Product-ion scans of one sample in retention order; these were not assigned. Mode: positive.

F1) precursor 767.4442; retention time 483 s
# peak_mz, INTENSITY
102.080, 0.043
104.944, 0.058
519.253, 0.081
685.441, 1.000
686.443, 0.462
687.442, 0.132

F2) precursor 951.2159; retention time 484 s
# peak_mz, INTENSITY
433.068, 0.346
434.070, 0.158
467.096, 0.302
468.096, 0.135
507.090, 0.169
541.118, 1.000
542.120, 0.460
543.117, 0.284
615.145, 0.241
616.138, 0.127

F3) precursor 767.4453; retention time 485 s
# peak_mz, INTENSITY
102.079, 0.040
104.944, 0.032
268.977, 0.031
519.257, 0.064
685.440, 1.000
686.442, 0.567
687.440, 0.110
765.418, 0.045

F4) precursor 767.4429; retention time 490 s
# peak_mz, INTENSITY
102.079, 0.069
104.943, 0.034
519.257, 0.046
685.438, 1.000
686.443, 0.361
687.447, 0.130

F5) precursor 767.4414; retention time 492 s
# peak_mz, INTENSITY
102.079, 0.064
104.944, 0.037
685.438, 1.000
686.441, 0.441
687.445, 0.132

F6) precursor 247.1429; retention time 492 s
# peak_mz, INTENSITY
80.894, 0.068
104.943, 0.070
107.013, 0.082
124.044, 1.000
148.048, 0.251
166.969, 0.074
184.860, 0.119
245.056, 0.055

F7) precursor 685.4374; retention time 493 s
# peak_mz, INTENSITY
685.437, 1.000

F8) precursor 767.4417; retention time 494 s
# peak_mz, INTENSITY
102.079, 0.038
685.437, 1.000
686.440, 0.537
687.442, 0.118

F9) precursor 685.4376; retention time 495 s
# peak_mz, INTENSITY
685.438, 1.000

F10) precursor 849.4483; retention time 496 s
# peak_mz, INTENSITY
104.943, 0.061
186.965, 0.037
685.437, 1.000
686.441, 0.480
687.445, 0.105

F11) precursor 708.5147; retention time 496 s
# peak_mz, INTENSITY
439.198, 0.108
495.260, 0.736
496.262, 0.209
551.327, 1.000
552.330, 0.350
553.332, 0.075
607.391, 0.937
608.395, 0.380
663.455, 0.682
664.457, 0.404

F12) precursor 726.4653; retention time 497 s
# peak_mz, INTENSITY
685.437, 1.000
686.441, 0.482
687.444, 0.110

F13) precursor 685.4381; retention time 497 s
# peak_mz, INTENSITY
685.438, 1.000

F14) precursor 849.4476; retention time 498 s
# peak_mz, INTENSITY
104.944, 0.039
186.964, 0.041
685.438, 1.000
686.443, 0.427
687.445, 0.108

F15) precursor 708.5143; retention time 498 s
# peak_mz, INTENSITY
439.195, 0.099
495.262, 0.560
496.264, 0.257
551.327, 0.987
552.332, 0.407
607.390, 1.000
608.393, 0.471
663.456, 0.829
664.463, 0.458
665.467, 0.099

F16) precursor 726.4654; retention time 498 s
# peak_mz, INTENSITY
685.438, 1.000
686.442, 0.494
687.445, 0.115

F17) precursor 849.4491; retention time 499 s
# peak_mz, INTENSITY
104.944, 0.046
186.965, 0.051
685.439, 1.000
686.443, 0.462
687.447, 0.101

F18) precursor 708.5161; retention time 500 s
# peak_mz, INTENSITY
439.198, 0.088
495.263, 0.583
496.263, 0.206
551.328, 1.000
552.333, 0.399
607.394, 0.861
608.395, 0.385
609.399, 0.109
663.456, 0.725
664.462, 0.346

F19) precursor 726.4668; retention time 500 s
# peak_mz, INTENSITY
685.439, 1.000
686.443, 0.498
687.446, 0.113

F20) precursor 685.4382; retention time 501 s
# peak_mz, INTENSITY
685.438, 1.000

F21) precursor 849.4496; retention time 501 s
# peak_mz, INTENSITY
104.944, 0.038
186.964, 0.040
685.438, 1.000
686.442, 0.464
687.445, 0.106

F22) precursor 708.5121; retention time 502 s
# peak_mz, INTENSITY
439.196, 0.094
495.261, 0.716
496.263, 0.244
551.328, 1.000
552.330, 0.405
553.328, 0.086
607.391, 0.851
608.397, 0.417
663.457, 0.776
664.461, 0.323

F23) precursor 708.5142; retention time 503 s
# peak_mz, INTENSITY
439.198, 0.088
495.259, 0.718
496.265, 0.247
551.326, 1.000
552.330, 0.325
607.390, 0.920
608.393, 0.488
609.402, 0.090
663.454, 0.713
664.460, 0.347

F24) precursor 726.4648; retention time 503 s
# peak_mz, INTENSITY
685.437, 1.000
686.441, 0.476
687.444, 0.116

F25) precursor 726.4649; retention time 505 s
# peak_mz, INTENSITY
685.436, 1.000
686.440, 0.503
687.443, 0.117

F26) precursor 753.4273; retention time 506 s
# peak_mz, INTENSITY
88.059, 0.092
90.039, 0.039
551.314, 0.032
607.388, 0.037
685.436, 1.000
686.438, 0.459
687.446, 0.123

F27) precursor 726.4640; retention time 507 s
# peak_mz, INTENSITY
685.437, 1.000
686.440, 0.482
687.444, 0.110

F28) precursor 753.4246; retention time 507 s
# peak_mz, INTENSITY
88.058, 0.089
663.453, 0.033
685.438, 1.000
686.439, 0.630
687.447, 0.134

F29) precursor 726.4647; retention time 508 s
# peak_mz, INTENSITY
685.438, 1.000
686.441, 0.487
687.444, 0.111

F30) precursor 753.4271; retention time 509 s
# peak_mz, INTENSITY
88.059, 0.144
89.063, 0.032
90.039, 0.033
95.993, 0.042
551.318, 0.033
607.394, 0.035
685.438, 1.000
686.442, 0.449
687.445, 0.099
688.446, 0.033

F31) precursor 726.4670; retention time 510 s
# peak_mz, INTENSITY
685.439, 1.000
686.442, 0.490
687.445, 0.113

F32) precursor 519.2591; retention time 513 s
# peak_mz, INTENSITY
104.944, 0.045
175.001, 0.021
186.965, 0.028
517.366, 0.044
517.427, 0.021
519.258, 1.000

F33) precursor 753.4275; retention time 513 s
# peak_mz, INTENSITY
88.059, 0.157
90.040, 0.058
137.017, 0.032
495.269, 0.049
551.331, 0.044
663.455, 0.043
685.439, 1.000
686.441, 0.410
687.443, 0.096
688.455, 0.037

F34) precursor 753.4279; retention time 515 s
# peak_mz, INTENSITY
88.059, 0.151
551.329, 0.051
685.438, 1.000
686.439, 0.539
687.450, 0.152
688.465, 0.033

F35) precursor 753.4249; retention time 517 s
# peak_mz, INTENSITY
88.059, 0.155
90.038, 0.053
495.263, 0.050
587.548, 0.066
607.390, 0.059
663.461, 0.055
685.437, 1.000
686.442, 0.495
687.450, 0.087
751.405, 0.055

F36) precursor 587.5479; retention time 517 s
# peak_mz, INTENSITY
104.941, 0.033
122.998, 0.023
156.952, 0.024
237.085, 0.026
295.133, 0.027
519.249, 0.063
520.262, 0.025
579.919, 0.034
585.527, 0.053
587.548, 1.000

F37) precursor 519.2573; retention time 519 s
# peak_mz, INTENSITY
104.944, 0.049
123.001, 0.025
176.032, 0.018
181.052, 0.021
186.966, 0.035
197.050, 0.016
291.174, 0.016
517.329, 0.017
517.381, 0.037
519.257, 1.000

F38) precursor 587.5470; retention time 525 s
# peak_mz, INTENSITY
104.944, 0.044
174.998, 0.021
186.963, 0.028
197.050, 0.026
300.890, 0.024
519.260, 0.043
579.925, 0.027
585.455, 0.026
585.535, 0.074
587.547, 1.000

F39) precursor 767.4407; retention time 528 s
# peak_mz, INTENSITY
102.077, 0.036
685.437, 1.000
686.439, 0.402
687.445, 0.130

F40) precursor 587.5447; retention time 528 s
# peak_mz, INTENSITY
104.946, 0.040
132.946, 0.045
174.999, 0.029
255.097, 0.029
345.137, 0.027
519.258, 0.049
565.908, 0.044
579.928, 0.024
585.531, 0.124
587.548, 1.000

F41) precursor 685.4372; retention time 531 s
# peak_mz, INTENSITY
685.437, 1.000

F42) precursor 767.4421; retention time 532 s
# peak_mz, INTENSITY
102.079, 0.058
685.438, 1.000
686.439, 0.413
687.450, 0.122

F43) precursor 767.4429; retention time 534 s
# peak_mz, INTENSITY
102.078, 0.068
685.438, 1.000
686.440, 0.636
687.446, 0.147
688.424, 0.031

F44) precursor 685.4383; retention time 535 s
# peak_mz, INTENSITY
519.253, 0.005
685.438, 1.000

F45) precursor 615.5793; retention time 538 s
# peak_mz, INTENSITY
186.964, 0.015
196.963, 0.013
223.071, 0.011
277.157, 0.012
559.517, 0.018
560.520, 0.011
613.344, 0.018
613.516, 0.015
613.569, 0.014
615.581, 1.000

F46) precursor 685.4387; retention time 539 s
# peak_mz, INTENSITY
519.261, 0.007
685.438, 1.000

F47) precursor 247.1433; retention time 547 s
# peak_mz, INTENSITY
80.895, 0.057
82.890, 0.056
83.007, 0.056
104.946, 0.079
124.044, 1.000
148.050, 0.372
165.080, 0.118
166.974, 0.203
184.858, 0.099
189.085, 0.057

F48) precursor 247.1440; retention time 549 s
# peak_mz, INTENSITY
80.893, 0.068
83.007, 0.040
104.944, 0.146
107.014, 0.061
124.044, 1.000
125.051, 0.039
148.049, 0.226
165.080, 0.080
166.973, 0.056
184.860, 0.079

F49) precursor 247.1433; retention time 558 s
# peak_mz, INTENSITY
83.006, 0.061
107.014, 0.056
124.044, 1.000
125.044, 0.040
148.048, 0.247
149.050, 0.031
165.079, 0.107
184.857, 0.044
189.082, 0.035

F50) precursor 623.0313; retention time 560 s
# peak_mz, INTENSITY
186.962, 0.077
214.941, 0.118
228.958, 1.000
392.983, 0.077
455.986, 0.065
475.989, 0.076
477.984, 0.144
540.002, 0.296
558.014, 0.095
623.029, 0.279

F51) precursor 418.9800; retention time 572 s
# peak_mz, INTENSITY
90.924, 0.039
104.944, 1.000
172.948, 0.110
176.036, 0.044
186.964, 0.590
254.963, 0.065
268.974, 0.045
338.093, 0.055

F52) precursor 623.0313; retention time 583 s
# peak_mz, INTENSITY
393.960, 0.151
413.968, 0.111
415.965, 0.103
455.980, 0.131
475.990, 0.140
477.983, 0.280
540.004, 0.872
541.007, 0.082
558.015, 0.286
623.032, 1.000

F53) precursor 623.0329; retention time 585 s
# peak_mz, INTENSITY
331.938, 0.082
393.959, 0.158
413.967, 0.104
415.963, 0.092
455.980, 0.141
475.986, 0.181
477.982, 0.319
540.002, 0.858
558.015, 0.316
623.031, 1.000

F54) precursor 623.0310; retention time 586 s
# peak_mz, INTENSITY
393.960, 0.183
413.967, 0.121
415.962, 0.124
455.980, 0.132
475.987, 0.194
477.983, 0.340
540.003, 0.811
541.004, 0.092
558.016, 0.298
623.032, 1.000

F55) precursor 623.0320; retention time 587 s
# peak_mz, INTENSITY
331.939, 0.069
393.959, 0.140
413.967, 0.101
415.963, 0.099
455.979, 0.145
475.988, 0.179
477.984, 0.291
540.003, 0.815
558.015, 0.297
623.032, 1.000

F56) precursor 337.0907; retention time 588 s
# peak_mz, INTENSITY
70.008, 0.202
98.926, 0.389
110.025, 0.620
116.941, 0.255
244.143, 0.217
252.947, 0.187
256.941, 0.214
274.956, 0.563
292.967, 1.000
337.091, 0.209

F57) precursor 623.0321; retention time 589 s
# peak_mz, INTENSITY
393.960, 0.161
413.966, 0.100
415.963, 0.093
455.980, 0.148
475.989, 0.183
477.983, 0.327
540.003, 0.783
541.006, 0.094
558.015, 0.280
623.033, 1.000

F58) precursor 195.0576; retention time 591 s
# peak_mz, INTENSITY
70.900, 0.181
72.880, 0.223
90.896, 0.276
110.024, 0.121
132.917, 1.000
138.026, 0.488
142.914, 0.251
150.931, 0.966
155.937, 0.124
168.944, 0.147

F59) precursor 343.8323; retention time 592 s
# peak_mz, INTENSITY
84.027, 0.243
104.943, 0.134
110.024, 1.000
120.037, 0.115
129.060, 0.292
147.072, 0.224
217.106, 0.223
244.141, 0.232
262.960, 0.170
274.135, 0.132

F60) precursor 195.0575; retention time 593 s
# peak_mz, INTENSITY
70.899, 0.142
72.879, 0.203
90.895, 0.229
110.024, 0.151
132.917, 0.964
138.026, 0.574
142.915, 0.273
148.935, 0.116
150.931, 1.000
195.058, 0.169

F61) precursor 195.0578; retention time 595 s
# peak_mz, INTENSITY
70.900, 0.130
72.880, 0.208
90.896, 0.275
110.024, 0.127
132.917, 0.968
138.026, 0.692
142.914, 0.199
150.931, 1.000
168.944, 0.125
195.057, 0.201

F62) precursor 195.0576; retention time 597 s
# peak_mz, INTENSITY
70.900, 0.113
72.880, 0.152
90.896, 0.245
110.024, 0.196
132.917, 1.000
138.026, 0.855
142.914, 0.275
150.931, 0.984
155.937, 0.120
195.058, 0.241

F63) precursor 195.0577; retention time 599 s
# peak_mz, INTENSITY
70.900, 0.126
72.879, 0.167
90.896, 0.238
110.025, 0.210
130.920, 0.119
132.917, 0.779
138.026, 0.815
142.915, 0.258
150.931, 1.000
195.058, 0.238

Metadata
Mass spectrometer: impact HD
Run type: blank
Project: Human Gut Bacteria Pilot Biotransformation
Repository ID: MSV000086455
